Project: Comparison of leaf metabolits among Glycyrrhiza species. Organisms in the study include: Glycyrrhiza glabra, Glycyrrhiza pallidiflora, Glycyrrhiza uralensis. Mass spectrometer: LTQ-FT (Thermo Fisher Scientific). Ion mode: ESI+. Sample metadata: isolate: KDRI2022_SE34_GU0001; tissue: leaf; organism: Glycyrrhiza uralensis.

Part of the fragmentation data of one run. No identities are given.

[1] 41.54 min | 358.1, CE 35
peak_mz,Int.
163.1,18.7
164.1,9.5
165.1,8.9
166.0,3.8
221.2,4.2
222.1,4.0
301.1,53.9
302.1,100.0
340.2,2.2

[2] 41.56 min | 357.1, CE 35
peak_mz,Int.
163.0,15.8
165.1,7.7
221.2,5.8
301.1,100.0

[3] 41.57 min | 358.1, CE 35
peak_mz,Int.
145.1,2.1
163.1,20.8
164.1,10.0
165.1,10.6
166.1,4.4
221.1,4.9
222.1,3.7
301.2,69.0
302.1,100.0
340.3,2.5

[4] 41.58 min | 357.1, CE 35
peak_mz,Int.
163.1,16.8
165.0,8.5
221.2,5.6
301.1,100.0
339.1,2.2

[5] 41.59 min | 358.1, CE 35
peak_mz,Int.
163.1,18.3
164.1,9.7
165.1,10.2
166.0,4.4
221.1,4.7
222.2,3.8
301.1,56.7
302.1,100.0
340.1,2.5

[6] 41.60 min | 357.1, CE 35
peak_mz,Int.
163.1,16.9
165.1,8.2
221.1,6.0
301.1,100.0
339.1,2.1

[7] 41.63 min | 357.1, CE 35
peak_mz,Int.
163.1,17.4
165.1,8.2
221.1,5.5
301.1,100.0
339.2,2.8

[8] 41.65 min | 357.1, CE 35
peak_mz,Int.
163.1,15.1
165.0,8.3
221.2,4.6
301.1,100.0
339.1,3.3

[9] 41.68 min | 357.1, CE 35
peak_mz,Int.
163.1,17.2
165.0,8.2
221.1,6.0
301.1,100.0
339.1,4.6

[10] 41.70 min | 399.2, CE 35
peak_mz,Int.
191.2,5.5
203.2,4.7
205.2,3.9
271.2,12.2
313.2,15.6
325.2,54.0
327.2,72.7
331.1,31.7
343.1,100.0
381.2,55.1

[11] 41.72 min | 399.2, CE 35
peak_mz,Int.
191.2,6.8
203.3,4.4
205.2,4.2
259.2,2.2
271.2,9.2
313.2,15.6
325.2,50.2
327.2,70.8
331.2,26.7
343.2,100.0
381.2,48.4

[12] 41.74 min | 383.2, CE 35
peak_mz,Int.
191.2,2.9
205.2,2.7
257.1,5.7
259.1,38.8
271.1,20.0
313.2,3.3
315.3,11.2
327.1,100.0
365.3,2.0

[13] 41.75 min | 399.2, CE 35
peak_mz,Int.
191.2,5.8
203.2,3.4
205.2,4.0
271.2,9.1
313.2,13.8
325.2,47.7
327.2,63.0
331.1,22.2
343.2,100.0
381.2,42.4

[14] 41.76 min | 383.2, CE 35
peak_mz,Int.
191.2,3.6
203.2,2.8
205.1,3.5
257.1,6.1
259.1,42.9
271.1,20.6
313.2,3.6
315.1,12.9
327.2,100.0
341.2,2.0

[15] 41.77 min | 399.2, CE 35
peak_mz,Int.
191.1,4.5
203.1,2.4
205.2,3.9
271.2,7.9
313.2,11.8
325.2,44.2
327.2,55.8
331.1,19.6
343.2,100.0
381.2,39.1

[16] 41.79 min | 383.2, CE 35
peak_mz,Int.
191.1,3.5
203.1,2.4
205.2,3.0
257.1,6.3
259.2,40.3
271.1,19.8
313.2,3.4
315.2,13.3
327.2,100.0
341.1,2.6
365.2,2.0

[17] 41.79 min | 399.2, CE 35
peak_mz,Int.
191.2,4.3
203.1,3.3
205.2,4.0
271.2,7.3
313.2,9.7
325.2,47.3
327.2,53.2
331.2,17.9
343.2,100.0
381.2,42.8

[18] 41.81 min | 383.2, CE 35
peak_mz,Int.
191.1,2.7
203.2,2.3
205.2,3.1
257.1,6.3
259.1,39.3
271.2,18.9
313.2,3.5
315.3,13.4
327.2,100.0
341.2,2.1

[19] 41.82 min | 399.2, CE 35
peak_mz,Int.
191.2,3.9
203.2,2.7
205.1,3.5
207.2,2.3
271.1,6.4
313.2,8.6
325.2,42.7
327.2,49.8
331.2,15.6
343.2,100.0
381.2,49.9

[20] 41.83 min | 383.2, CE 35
peak_mz,Int.
137.1,2.2
191.2,3.3
203.2,2.3
205.1,3.6
257.1,5.9
259.1,38.3
271.2,20.5
313.2,3.7
315.2,12.9
327.2,100.0
341.2,2.4
365.2,2.6

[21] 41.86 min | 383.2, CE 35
peak_mz,Int.
137.1,2.0
191.1,3.0
203.2,2.3
205.1,2.7
257.1,5.9
259.1,39.5
271.2,21.2
313.2,3.7
315.2,12.3
327.2,100.0
341.2,2.3
365.3,2.3

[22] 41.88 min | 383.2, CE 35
peak_mz,Int.
137.1,2.3
191.2,3.7
203.1,2.1
205.3,3.4
257.2,5.8
259.1,38.5
271.2,23.1
313.1,3.9
315.2,12.4
327.1,100.0
341.2,3.4
365.1,2.6

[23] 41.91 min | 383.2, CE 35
peak_mz,Int.
137.2,2.4
191.1,3.3
203.2,2.6
205.2,3.4
257.1,3.8
259.1,34.8
271.2,20.3
313.1,4.2
315.2,12.2
327.1,100.0
341.2,3.3
365.3,3.5

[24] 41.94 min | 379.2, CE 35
peak_mz,Int.
201.2,5.2
213.1,6.3
227.1,2.7
228.1,3.2
241.2,4.2
256.2,29.5
257.2,24.8
295.2,2.0
305.2,2.4
309.4,3.4
310.2,4.6
311.0,13.4
323.2,100.0
324.2,5.4
337.3,4.1
351.2,4.0
361.2,2.3

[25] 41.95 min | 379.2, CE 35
peak_mz,Int.
137.0,2.1
201.1,5.0
213.1,6.1
227.1,3.0
228.2,3.4
241.1,3.5
255.5,4.6
256.2,30.7
257.2,25.1
281.1,2.1
305.2,2.8
309.2,2.4
310.1,4.4
311.1,13.4
323.2,100.0
324.2,5.8
337.2,3.9
351.2,4.3

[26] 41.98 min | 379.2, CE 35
peak_mz,Int.
201.1,5.2
213.1,7.8
227.2,3.8
228.1,3.1
241.2,3.2
255.3,3.2
256.2,29.6
257.2,25.9
295.1,2.4
305.2,2.5
309.3,2.5
310.2,6.4
311.1,14.7
323.2,100.0
324.2,5.1
337.2,4.3
351.2,4.5

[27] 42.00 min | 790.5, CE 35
peak_mz,Int.
267.3,26.9
285.3,35.6
349.3,13.9
421.3,48.5
435.3,20.6
439.3,100.0
447.3,27.9
453.4,30.7
459.3,22.0
461.3,12.6
465.4,42.0
477.3,16.3
495.3,13.8
496.5,14.9
541.4,53.5
557.3,21.2
559.3,47.8
565.3,21.7
575.4,30.0
577.4,14.0
583.4,18.0
628.3,31.8
639.3,13.1
721.3,12.2
737.3,18.3
738.4,14.9
771.3,12.3
772.3,38.2

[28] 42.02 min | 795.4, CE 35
peak_mz,Int.
373.2,4.5
385.2,7.3
429.2,3.6
469.3,16.8
477.3,3.7
485.3,5.3
499.2,4.1
513.3,3.6
541.2,19.2
551.3,5.5
567.4,5.0
569.4,3.9
583.4,4.7
611.5,7.0
612.4,5.4
623.4,7.3
625.4,11.3
637.4,3.8
641.3,10.2
667.3,50.2
679.5,3.6
693.4,12.0
709.3,100.0
733.4,3.9
735.5,4.1
749.4,4.9
777.4,30.7
778.5,4.3

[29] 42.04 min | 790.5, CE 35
peak_mz,Int.
267.2,40.6
285.2,49.8
291.2,22.2
349.3,16.4
403.3,18.6
421.3,42.7
435.2,30.7
439.3,100.0
447.4,30.0
453.2,38.9
459.4,16.7
465.3,55.0
477.2,18.6
495.2,20.4
541.4,59.6
557.3,21.8
559.3,64.4
565.4,33.4
575.4,31.1
583.4,27.3
628.4,51.2
639.4,17.2
703.2,23.0
737.2,37.2
738.5,18.1
755.3,19.4
771.5,24.5
772.3,43.2

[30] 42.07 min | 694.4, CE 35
peak_mz,Int.
237.2,13.2
353.1,19.6
381.5,12.5
426.8,29.2
437.7,12.0
453.3,16.3
465.3,29.4
466.3,70.1
467.2,51.0
468.2,16.7
469.3,80.3
470.3,100.0
471.3,52.4
482.3,14.4
497.5,15.4
503.2,12.5
532.8,13.3
582.2,15.1
620.4,12.0
622.7,13.3
637.1,15.6
638.2,92.2
645.0,12.7
659.3,32.7
666.6,13.5
667.3,11.8
676.6,48.6
677.3,29.5

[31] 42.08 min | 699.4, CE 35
peak_mz,Int.
365.2,5.4
421.2,2.7
537.3,100.0
538.3,7.1

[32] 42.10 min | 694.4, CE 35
peak_mz,Int.
213.1,13.8
267.2,16.0
325.3,14.3
353.3,18.5
451.2,30.5
453.1,19.1
466.2,69.5
467.4,85.0
468.6,25.4
469.3,100.0
470.3,77.9
471.2,24.0
482.3,34.5
485.4,23.5
497.2,42.2
513.5,15.4
515.2,33.1
533.3,35.4
582.3,24.9
621.3,18.1
637.8,42.3
638.6,41.1
639.3,14.7
650.3,20.9
659.2,61.9
665.7,20.1
676.7,38.5
677.4,18.8

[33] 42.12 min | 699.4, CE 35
peak_mz,Int.
365.2,5.1
421.3,2.7
537.3,100.0
538.3,8.4

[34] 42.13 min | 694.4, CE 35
peak_mz,Int.
437.1,7.1
451.2,15.4
454.3,24.3
465.3,49.0
467.3,100.0
469.2,45.5
470.2,23.9
471.3,16.8
477.4,8.2
481.2,7.1
485.3,18.3
533.6,10.0
547.4,7.4
581.4,7.2
582.4,16.5
610.5,7.6
620.4,11.6
622.4,9.4
623.4,9.9
637.1,9.8
638.1,25.6
649.9,7.7
652.3,11.2
659.3,8.4
666.3,15.0
667.4,9.8
676.4,27.4
677.3,28.6

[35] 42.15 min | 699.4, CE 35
peak_mz,Int.
365.2,4.7
421.2,2.8
537.3,100.0
538.5,7.1

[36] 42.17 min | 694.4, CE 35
peak_mz,Int.
309.1,9.8
380.4,10.7
383.2,9.4
413.4,9.1
439.5,9.6
451.3,11.6
454.3,15.7
460.5,10.1
462.2,8.1
465.4,31.6
466.3,23.0
467.3,15.1
468.6,21.6
469.4,65.4
470.3,37.9
471.3,27.8
481.3,14.8
482.3,26.7
514.2,7.9
582.2,9.8
604.1,9.9
637.1,23.1
638.3,100.0
639.4,15.8
649.3,9.6
650.6,8.3
676.2,22.3
677.4,12.2

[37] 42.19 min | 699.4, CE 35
peak_mz,Int.
365.1,4.5
421.3,2.6
537.3,100.0
538.3,9.3

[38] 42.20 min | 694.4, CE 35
peak_mz,Int.
383.3,3.8
384.1,3.8
453.3,5.1
454.3,6.8
459.9,10.0
465.2,4.1
466.3,10.5
468.2,7.3
469.1,13.7
470.3,14.4
481.4,7.6
482.3,21.0
485.2,4.5
532.5,5.5
538.4,5.6
552.1,10.3
582.3,8.0
605.7,4.2
623.2,4.7
626.4,5.3
637.0,5.6
638.2,100.0
648.3,5.8
662.6,4.0
667.2,4.5
676.3,10.3
677.2,5.9
678.3,4.1

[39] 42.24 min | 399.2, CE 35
peak_mz,Int.
275.2,14.2
287.2,2.3
307.1,3.8
313.1,2.3
325.2,14.4
327.1,7.3
331.1,2.7
343.1,100.0
353.2,11.4
363.2,2.3
381.2,64.3

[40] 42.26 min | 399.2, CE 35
peak_mz,Int.
275.2,10.2
307.2,3.5
325.2,13.5
327.2,3.8
331.1,2.3
343.2,100.0
353.2,8.6
381.2,65.4

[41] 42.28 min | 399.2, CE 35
peak_mz,Int.
275.1,10.2
307.1,3.7
325.2,13.5
327.3,2.6
343.1,100.0
353.2,9.1
381.2,69.9

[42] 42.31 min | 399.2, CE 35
peak_mz,Int.
275.1,9.9
307.2,3.9
325.2,16.3
327.2,2.3
343.2,100.0
353.3,8.8
381.2,76.5

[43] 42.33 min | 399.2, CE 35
peak_mz,Int.
203.2,2.1
275.2,13.1
307.2,4.6
325.2,21.8
327.2,2.7
343.2,100.0
353.3,10.9
363.2,2.2
381.2,82.5

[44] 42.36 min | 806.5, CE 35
peak_mz,Int.
267.2,30.2
275.2,19.9
283.3,34.0
301.1,66.4
349.1,53.5
365.3,21.8
383.4,34.8
397.3,26.7
409.4,24.2
437.3,20.1
455.4,63.1
469.4,35.4
477.3,24.9
481.2,56.9
495.3,26.4
511.2,39.3
551.4,29.7
557.3,35.7
575.3,100.0
591.3,26.3
593.3,25.8
643.9,40.8
644.5,55.4
674.4,20.0
750.2,20.7
754.4,25.9
787.4,49.1
788.4,77.4

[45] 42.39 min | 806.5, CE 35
peak_mz,Int.
273.3,26.3
275.4,33.0
283.1,25.8
291.2,39.1
301.3,82.8
349.2,50.4
365.3,34.4
383.2,30.7
397.3,26.0
409.3,28.4
455.3,93.4
469.3,49.5
481.3,55.9
495.2,32.3
511.2,32.5
512.3,27.7
557.1,34.7
574.6,28.8
575.4,95.2
591.3,47.0
593.2,32.4
644.4,96.8
737.3,37.8
750.3,48.1
753.3,25.2
754.5,35.8
787.3,72.9
788.4,100.0

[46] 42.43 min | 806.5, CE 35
peak_mz,Int.
269.3,17.2
283.2,15.8
291.0,16.6
301.2,73.7
349.2,45.5
383.3,17.2
409.3,20.3
451.2,15.2
455.3,34.6
463.1,15.0
469.3,39.8
481.2,39.0
511.2,43.4
512.4,21.7
573.2,15.7
575.4,51.6
591.2,32.4
593.3,17.3
644.4,54.5
674.4,16.2
719.4,18.9
737.1,24.8
750.2,41.7
754.2,16.2
769.5,15.2
771.3,18.3
787.4,64.4
788.4,100.0

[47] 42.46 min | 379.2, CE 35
peak_mz,Int.
189.1,3.0
203.2,5.8
305.2,2.4
310.0,2.3
311.0,6.8
323.2,100.0

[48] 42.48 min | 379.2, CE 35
peak_mz,Int.
189.2,3.3
201.2,2.0
203.1,8.7
305.2,3.2
310.2,2.6
311.0,7.2
323.1,100.0
361.2,3.0

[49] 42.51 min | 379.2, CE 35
peak_mz,Int.
189.2,4.6
203.2,9.7
305.2,4.1
310.1,2.5
311.0,9.6
323.2,100.0
361.2,3.3

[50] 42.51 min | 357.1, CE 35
peak_mz,Int.
179.0,100.0
231.2,4.4
283.1,8.7
301.1,22.3
339.2,4.7

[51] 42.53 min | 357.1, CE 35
peak_mz,Int.
179.1,100.0
231.2,4.8
283.2,8.9
301.0,15.2
339.2,5.1
